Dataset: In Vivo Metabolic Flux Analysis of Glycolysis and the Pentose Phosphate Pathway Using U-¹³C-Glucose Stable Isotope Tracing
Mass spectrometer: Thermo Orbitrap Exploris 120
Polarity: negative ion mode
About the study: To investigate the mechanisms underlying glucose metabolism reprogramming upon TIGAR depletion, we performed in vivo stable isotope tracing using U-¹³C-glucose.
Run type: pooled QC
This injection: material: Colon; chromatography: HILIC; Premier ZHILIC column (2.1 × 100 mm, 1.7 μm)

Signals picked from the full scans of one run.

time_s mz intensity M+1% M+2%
209 394.990 4.6e5 22 45
221 431.927 7.8e5 - -
221 396.979 4.2e5 - -
222 450.921 3.7e7 12 29
222 646.875 3.2e7 17 46
222 548.898 2.8e7 14 39
222 744.852 2.2e7 19 55
222 650.872 2.7e6 16 14
222 944.803 2.2e6 25 15
222 1042.780 1.5e6 23 25
222 454.917 1.3e6 14 -
222 1041.784 1.2e6 - -
222 980.741 1.0e6 - -
222 982.739 7.6e5 - -
222 588.834 6.6e5 - -
222 786.785 6.3e5 20 30
223 842.829 1.6e7 20 61
223 940.805 9.5e6 22 66
223 1038.783 5.3e6 30 81
223 748.849 2.8e6 22 15
223 846.826 2.8e6 18 16
223 552.895 1.5e6 13 10
223 686.810 1.0e6 19 61
223 529.904 8.8e5 30 -
223 528.906 4.1e5 - -
224 630.902 4.0e5 17 -
225 882.764 1.1e6 - -
225 494.956 4.1e5 - -
225 884.762 7.9e5 - -
226 532.925 3.6e5 - -
226 784.787 1.1e6 - -
227 434.947 4.4e5 11 22
230 441.203 3.8e5 29 -
240 592.926 5.3e5 - -
240 574.963 5.3e5 - -
240 612.919 4.9e5 - -
240 593.925 4.2e5 - -
240 594.923 3.7e5 - -
240 824.991 4.9e5 - -
241 787.035 1.0e6 21 39
241 912.050 8.7e5 23 47
241 537.007 7.9e5 12 27
241 1037.064 5.6e5 29 49
241 662.021 4.7e5 17 36
241 430.954 1.2e6 - -
241 396.005 3.8e5 - -
242 749.080 9.2e6 21 30
242 874.094 8.6e6 26 37
242 624.065 5.1e6 16 23
242 999.109 3.8e6 30 43
242 429.956 6.9e5 - -
242 431.952 3.9e5 - -
242 499.051 7.7e6 12 18
243 880.149 1.6e6 28 33
243 755.135 1.5e6 21 26
243 1005.164 6.4e5 35 40
243 630.120 1.6e6 21 21
243 505.106 1.2e6 15 13
243 886.203 8.0e5 28 28
244 761.189 4.6e5 27 26
244 636.175 4.6e5 22 14
244 892.258 4.3e5 31 27
244 511.160 3.9e5 14 9
245 779.354 4.1e5 26 -
247 498.055 1.9e6 - -
248 662.062 2.8e6 - -
248 580.058 2.6e6 - -
248 416.052 1.8e6 15 -
248 698.028 1.3e6 - -
248 616.025 1.2e6 - -
248 622.080 9.9e5 - -
248 704.082 9.2e5 - -
248 452.019 8.8e5 - -
248 540.078 8.6e5 - -
248 534.022 8.1e5 - -
248 862.034 6.6e5 - -
248 458.075 5.5e5 - -
248 745.068 5.3e5 - -
248 403.000 4.3e5 - -
248 649.009 2.7e6 20 11
248 731.011 2.7e6 - -
248 813.014 1.9e6 - -
248 567.006 1.8e6 - -
248 977.021 1.2e6 31 -
248 780.031 9.9e5 22 -
248 610.069 3.4e6 14 -
248 481.982 3.1e6 - -
248 692.072 2.6e6 26 -
248 528.066 2.4e6 17 -
248 774.075 2.4e6 27 -
248 446.063 2.3e6 15 -
248 856.078 1.4e6 - -
248 537.017 7.1e5 - -
248 485.002 6.7e5 - -
248 1020.083 6.6e5 - -
248 529.038 6.5e5 - -
248 448.036 4.3e5 - -
249 895.017 1.3e6 25 -
249 718.046 1.1e6 - -
249 920.548 4.3e5 58 -
